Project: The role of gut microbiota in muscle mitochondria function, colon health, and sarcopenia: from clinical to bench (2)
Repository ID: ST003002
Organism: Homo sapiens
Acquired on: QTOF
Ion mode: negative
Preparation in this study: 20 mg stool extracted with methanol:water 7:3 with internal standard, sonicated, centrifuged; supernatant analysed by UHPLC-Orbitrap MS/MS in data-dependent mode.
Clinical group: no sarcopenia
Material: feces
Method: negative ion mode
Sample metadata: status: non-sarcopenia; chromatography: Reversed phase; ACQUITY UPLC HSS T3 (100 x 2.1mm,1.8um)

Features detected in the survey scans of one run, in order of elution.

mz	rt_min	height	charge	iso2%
145.862	3.76	3.6e2	-	-
309.133	3.77	7.1e2	-	-
111.082	3.77	6.4e2	-	-
164.035	3.77	5.8e2	-	-
120.046	3.77	5.2e2	-	-
400.037	3.77	3.8e2	-	-
258.818	3.77	2.7e2	-	-
198.907	3.78	5.1e2	-	-
222.831	3.79	6.5e2	-	-
410.144	3.79	5.9e2	-	-
244.064	3.79	5.7e2	-	-
170.884	3.79	4.8e2	-	-
345.133	3.79	4.7e2	-	-
387.108	3.79	4.2e2	-	-
135.046	3.79	3.8e2	-	-
347.149	3.79	1.5e3	-	-
503.191	3.79	5.4e2	-	-
133.033	3.79	4.1e2	-	-
383.125	3.79	3.4e2	-	-
313.071	3.79	2.9e2	-	-
209.949	3.80	1.1e3	-	-
225.928	3.80	1.0e3	-	-
157.087	3.80	8.8e2	-	-
408.128	3.80	3.9e2	-	-
264.124	3.81	4.2e2	-	-
254.949	3.81	3.6e2	-	-
269.912	3.81	3.3e2	-	-
217.850	3.82	3.8e2	-	-
599.338	3.83	7.0e2	-	-
163.040	3.83	6.5e2	-	-
256.822	3.83	3.4e2	-	-
413.054	3.83	3.0e2	-	-
97.961	3.83	2.7e2	-	-
195.933	3.84	6.1e2	-	-
201.025	3.84	4.0e2	-	-
99.926	3.84	3.6e2	-	-
257.009	3.85	1.0e3	-	-
141.017	3.85	8.1e2	-	-
346.150	3.85	4.3e2	-	-
361.128	3.86	8.0e2	-	-
225.112	3.86	4.7e2	-	-
181.839	3.86	3.2e2	-	-
153.019	3.87	1.4e3	-	-
192.958	3.87	9.5e2	-	-
195.066	3.87	6.1e2	-	-
333.120	3.87	5.0e2	-	-
209.047	3.87	3.8e2	-	-
254.066	3.87	3.7e2	-	-
361.222	3.88	5.1e2	-	-
258.819	3.88	4.1e2	-	-
222.952	3.89	7.7e2	-	-
248.092	3.89	6.7e2	-	-
166.865	3.89	4.3e2	-	-
194.956	3.89	3.8e2	-	-
189.858	3.89	3.6e2	-	-
1036.993	3.89	3.1e2	-	-
233.092	3.89	1.5e3	-	-
305.151	3.89	3.3e2	-	-
217.107	3.90	1.4e3	-	-
345.134	3.90	6.5e2	-	-
462.186	3.90	6.4e2	-	-
370.113	3.90	4.1e2	-	-
461.183	3.90	4.0e2	-	-
421.985	3.91	1.3e3	-	-
399.192	3.91	7.0e2	-	-
291.901	3.91	4.8e2	-	-
394.077	3.92	1.4e3	-	-
108.022	3.92	1.3e3	-	-
431.064	3.92	1.2e3	-	-
459.960	3.92	1.1e3	-	-
497.932	3.92	9.7e2	-	-
491.925	3.92	5.3e2	-	-
667.200	3.92	5.2e2	-	-
453.046	3.92	4.7e2	-	-
423.984	3.92	4.4e2	-	-
367.058	3.93	9.3e2	-	-
339.087	3.93	7.1e2	-	-
418.074	3.93	4.1e2	-	-
97.960	3.93	2.9e2	-	-
285.005	3.94	1.3e3	-	-
325.071	3.94	5.7e2	-	-
135.046	3.94	1.3e3	-	-
432.060	3.94	1.3e3	-	-
247.058	3.94	1.1e3	-	-
187.037	3.94	1.0e3	-	-
265.998	3.94	1.0e3	-	-
535.127	3.94	9.5e2	-	-
385.091	3.94	9.1e2	-	-
341.102	3.94	6.6e2	-	-
328.993	3.94	6.6e2	-	-
92.027	3.94	6.4e2	-	-
125.097	3.94	5.8e2	-	-
323.901	3.94	5.6e2	-	-
158.847	3.94	5.3e2	-	-
405.042	3.94	5.1e2	-	-
386.045	3.94	5.0e2	-	-
467.032	3.94	4.8e2	-	-
586.069	3.94	4.2e2	-	-
354.912	3.94	3.0e2	-	-
166.833	3.94	3.0e2	-	-
243.124	3.94	2.3e2	-	-
223.014	3.95	1.4e3	-	-
107.049	3.95	9.3e2	-	-
263.024	3.95	6.2e2	-	-
474.023	3.95	5.5e2	-	-
290.928	3.95	5.4e2	-	-
398.023	3.95	4.7e2	-	-
301.974	3.95	4.6e2	-	-
300.971	3.95	4.4e2	-	-
352.915	3.95	4.2e2	-	-
238.980	3.95	4.2e2	-	-
370.881	3.95	3.9e2	-	-
225.011	3.95	3.9e2	-	-
387.905	3.95	3.8e2	-	-
372.879	3.95	3.7e2	-	-
292.924	3.95	3.6e2	-	-
309.040	3.95	3.0e2	-	-
241.118	3.96	7.4e2	-	-
307.118	3.96	5.3e2	-	-
403.103	3.96	5.3e2	-	-
323.045	3.96	5.1e2	-	-
322.133	3.97	6.3e2	-	-
349.940	3.97	5.8e2	-	-
385.908	3.97	4.8e2	-	-
351.938	3.97	4.3e2	-	-
215.129	3.98	5.3e2	-	-
119.947	3.98	4.0e2	-	-
209.082	3.99	5.2e2	-	-
214.030	3.99	5.8e2	-	-
317.113	3.99	4.5e2	-	-
425.181	3.99	4.4e2	-	-
168.887	3.99	3.7e2	-	-
283.155	3.99	3.5e2	-	-
316.912	4.00	1.6e3	-	-
241.049	4.00	8.4e2	-	-
238.074	4.00	7.5e2	-	-
111.075	4.00	6.0e2	-	-
320.906	4.00	5.8e2	-	-
298.946	4.00	4.9e2	-	-
469.996	4.00	4.9e2	-	-
276.020	4.00	4.9e2	-	-
300.943	4.00	4.9e2	-	-
201.888	4.00	4.8e2	-	-
248.092	4.00	4.7e2	-	-
243.898	4.00	4.4e2	-	-
383.110	4.00	3.8e2	-	-
381.110	4.01	1.2e3	-	-
305.150	4.01	1.1e3	-	-
507.982	4.01	6.4e2	-	-
509.984	4.01	5.8e2	-	-
317.034	4.01	5.5e2	-	-
314.060	4.01	5.5e2	-	-
461.142	4.01	4.6e2	-	-
208.098	4.01	4.2e2	-	-
474.010	4.01	4.2e2	-	-
1036.992	4.01	2.7e2	-	-
436.036	4.02	8.0e2	-	-
472.010	4.02	7.9e2	-	-
583.292	4.02	6.2e2	-	-
505.974	4.02	5.5e2	-	-
445.116	4.02	5.0e2	-	-
365.079	4.03	9.9e2	-	-
453.967	4.03	4.7e2	-	-
427.071	4.03	3.0e2	-	-
232.059	4.04	8.2e2	-	-
235.101	4.04	6.8e2	-	-
93.035	4.04	5.6e2	-	-
161.061	4.04	4.9e2	-	-
238.035	4.04	4.3e2	-	-
165.913	4.04	2.9e2	-	-
361.128	4.04	1.3e3	-	-
343.118	4.04	7.9e2	-	-
137.025	4.04	6.0e2	-	-
450.233	4.04	4.1e2	-	-
256.822	4.04	3.0e2	-	-
359.112	4.05	1.2e3	-	-
467.982	4.05	3.9e2	-	-
379.094	4.06	8.3e2	-	-
327.087	4.06	4.8e2	-	-
381.103	4.06	4.6e2	-	-
407.121	4.07	1.0e3	-	-
437.097	4.07	9.4e2	-	-
132.046	4.07	8.8e2	-	-
363.098	4.07	8.7e2	-	-
422.106	4.07	7.5e2	-	-
405.108	4.07	7.4e2	-	-
289.043	4.07	6.8e2	-	-
347.103	4.07	5.6e2	-	-
256.038	4.07	4.9e2	-	-
380.902	4.07	4.5e2	-	-
333.140	4.07	4.4e2	-	-
131.038	4.07	4.0e2	-	-
468.103	4.07	3.8e2	-	-
453.151	4.07	3.6e2	-	-
361.084	4.07	3.4e2	-	-
382.901	4.07	3.3e2	-	-
357.097	4.07	3.2e2	-	-
283.156	4.07	3.1e2	-	-
174.056	4.08	1.5e3	-	-
349.118	4.08	1.4e3	1	-
421.102	4.08	1.4e3	-	-
130.066	4.08	1.4e3	-	-
116.051	4.08	1.1e3	-	-
190.051	4.08	9.5e2	-	-
218.046	4.08	8.8e2	-	-
142.066	4.08	7.3e2	-	-
328.041	4.08	5.7e2	-	-
375.102	4.08	5.6e2	-	-
439.113	4.08	5.6e2	-	-
262.025	4.08	5.0e2	-	-
234.041	4.08	4.9e2	-	-
377.112	4.08	4.8e2	-	-
160.040	4.08	4.7e2	-	-
365.112	4.08	4.0e2	-	-
453.091	4.08	3.5e2	-	-
484.098	4.08	3.0e2	-	-
125.874	4.09	1.5e3	-	-
239.128	4.09	1.3e3	-	-
236.056	4.09	1.2e3	-	-
265.047	4.09	1.1e3	-	-
409.140	4.09	9.0e2	-	-
191.046	4.09	8.1e2	-	-
186.056	4.09	8.0e2	-	-
324.016	4.09	5.5e2	-	-
295.097	4.09	5.1e2	-	-
383.077	4.09	4.7e2	-	-
145.087	4.09	3.1e2	-	-
127.871	4.09	8.7e2	-	-
172.040	4.09	5.3e2	-	-
269.081	4.09	3.6e2	-	-
398.156	4.11	4.3e2	-	-
136.077	4.11	4.2e2	-	-
373.134	4.11	3.6e2	-	-
245.139	4.12	5.1e2	-	-
187.098	4.12	4.7e2	-	-
145.862	4.12	2.9e2	-	-
259.049	4.13	4.1e2	-	-
183.064	4.13	3.9e2	-	-
271.155	4.13	3.1e2	-	-
319.129	4.14	1.4e3	-	-
371.137	4.14	9.1e2	-	-
233.067	4.14	3.1e2	-	-
303.135	4.14	1.4e3	-	-
705.231	4.14	3.9e2	-	-
119.052	4.14	2.8e2	-	-
605.296	4.14	2.6e2	-	-
189.957	4.15	5.0e2	-	-
229.108	4.15	4.9e2	-	-
256.822	4.15	3.8e2	-	-
165.913	4.15	3.7e2	-	-
99.082	4.15	3.3e2	-	-
466.290	4.15	2.8e2	-	-
363.942	4.15	2.8e2	-	-
97.960	4.15	2.7e2	-	-
223.841	4.16	7.2e2	-	-
983.990	4.16	3.7e2	-	-
367.212	4.17	7.2e2	-	-
289.165	4.17	6.7e2	-	-
201.025	4.17	4.3e2	-	-
203.886	4.17	3.7e2	-	-
254.949	4.17	3.7e2	-	-
243.898	4.18	5.9e2	-	-
195.030	4.18	5.6e2	-	-
187.861	4.18	4.9e2	-	-
266.030	4.19	7.7e2	-	-
221.046	4.19	7.0e2	-	-
385.093	4.19	4.6e2	-	-
189.858	4.19	3.4e2	-	-
181.051	4.19	7.0e2	-	-
166.866	4.19	4.6e2	-	-
305.150	4.20	7.4e2	-	-
269.176	4.20	4.8e2	-	-
210.113	4.20	4.7e2	-	-
410.109	4.20	4.7e2	-	-
213.113	4.20	4.7e2	-	-
122.894	4.20	4.7e2	-	-
184.881	4.20	3.2e2	-	-
317.112	4.20	2.8e2	-	-
231.123	4.21	7.4e2	-	-
245.140	4.21	4.5e2	-	-
217.851	4.21	4.2e2	-	-
103.921	4.21	4.1e2	-	-
399.147	4.22	4.7e2	-	-
113.989	4.22	3.7e2	-	-
329.103	4.23	6.6e2	-	-
392.097	4.23	5.2e2	-	-
173.118	4.23	2.9e2	-	-
345.100	4.24	1.4e3	-	-
487.196	4.24	1.2e3	1	-
201.889	4.24	5.9e2	-	-
168.887	4.24	4.0e2	-	-
119.037	4.24	3.4e2	-	-
194.956	4.24	2.9e2	-	-
138.020	4.24	6.1e2	-	-
387.107	4.24	4.8e2	-	-
170.884	4.25	4.2e2	-	-
119.947	4.25	3.9e2	-	-
482.285	4.25	3.4e2	-	-
448.208	4.26	3.8e2	-	-
209.082	4.27	1.5e3	-	-
455.249	4.27	6.4e2	-	-
199.098	4.27	5.7e2	-	-
262.023	4.27	5.3e2	-	-
315.123	4.28	1.2e3	-	-
425.054	4.28	1.1e3	-	-
259.049	4.28	9.8e2	-	-
183.064	4.28	9.7e2	-	-
207.066	4.28	8.3e2	-	-
197.903	4.28	5.3e2	-	-
633.290	4.28	5.0e2	-	-
291.902	4.28	4.8e2	-	-
1036.992	4.28	3.2e2	-	-
434.021	4.28	1.3e3	-	-
469.997	4.28	1.2e3	-	-
505.968	4.28	9.6e2	-	-
379.094	4.28	8.7e2	-	-
471.995	4.28	8.5e2	-	-
210.113	4.28	7.6e2	-	-
459.126	4.28	6.6e2	-	-
289.905	4.28	5.9e2	-	-
436.020	4.28	4.6e2	-	-
182.083	4.28	3.5e2	-	-
404.098	4.29	1.4e3	1	-
341.103	4.29	9.2e2	-	-
507.970	4.29	8.1e2	-	-
503.959	4.29	7.3e2	-	-
135.046	4.29	4.7e2	-	-
443.101	4.29	4.7e2	-	-
467.982	4.29	4.6e2	-	-
509.968	4.29	3.3e2	-	-
385.168	4.30	8.6e2	-	-
319.129	4.30	6.3e2	-	-
182.022	4.31	7.9e2	-	-
523.947	4.31	6.8e2	-	-
235.025	4.31	6.5e2	-	-
275.141	4.31	4.8e2	-	-
367.894	4.31	4.2e2	-	-
385.090	4.31	4.0e2	-	-
426.103	4.32	1.5e3	-	-
399.084	4.32	6.6e2	-	-
525.945	4.32	6.5e2	-	-
461.075	4.32	3.0e2	-	-
369.891	4.33	3.2e2	-	-
343.212	4.33	3.0e2	-	-
243.124	4.33	1.0e3	-	-
198.907	4.33	4.3e2	-	-
259.025	4.33	3.3e2	-	-
164.066	4.34	9.2e2	-	-
120.076	4.34	5.6e2	-	-
247.074	4.34	5.2e2	-	-
254.949	4.34	3.6e2	-	-
201.025	4.34	3.0e2	-	-
194.928	4.35	8.9e2	-	-
187.861	4.35	3.8e2	-	-
395.188	4.35	3.3e2	-	-
192.958	4.36	7.4e2	-	-
257.130	4.36	4.9e2	-	-
466.233	4.38	4.9e2	-	-
371.136	4.38	7.8e2	-	-
459.096	4.38	6.5e2	-	-
145.088	4.38	4.6e2	-	-
446.104	4.38	4.5e2	-	-
475.121	4.38	3.8e2	-	-
359.112	4.38	3.5e2	-	-
135.046	4.38	3.2e2	-	-
485.993	4.39	1.4e3	-	-
422.108	4.39	9.6e2	-	-
487.990	4.39	8.6e2	-	-
521.963	4.39	4.9e2	-	-
523.965	4.39	4.8e2	-	-
383.111	4.39	4.5e2	-	-
397.104	4.39	3.6e2	-	-
319.977	4.40	2.9e2	-	-
248.979	4.41	9.5e2	-	-
439.831	4.41	8.1e2	-	-
343.212	4.41	8.0e2	-	-
232.984	4.41	6.3e2	-	-
125.097	4.42	1.3e3	-	-
441.828	4.42	7.7e2	-	-
431.210	4.42	7.7e2	-	-
323.975	4.42	7.4e2	-	-
311.962	4.42	5.5e2	-	-
347.938	4.42	4.7e2	-	-
271.097	4.42	4.5e2	-	-
277.969	4.42	4.0e2	-	-
273.170	4.42	3.9e2	-	-
90.035	4.42	3.4e2	-	-
231.052	4.43	1.3e3	-	-
470.165	4.43	8.1e2	-	-
173.082	4.43	5.4e2	-	-
205.015	4.43	4.5e2	-	-
209.079	4.43	4.5e2	-	-
391.138	4.43	4.3e2	-	-
151.077	4.43	3.3e2	-	-
331.154	4.43	9.5e2	-	-
317.102	4.43	7.1e2	-	-
315.086	4.43	4.4e2	-	-
269.082	4.43	3.0e2	-	-
394.150	4.44	6.0e2	-	-
359.206	4.45	2.8e2	-	-
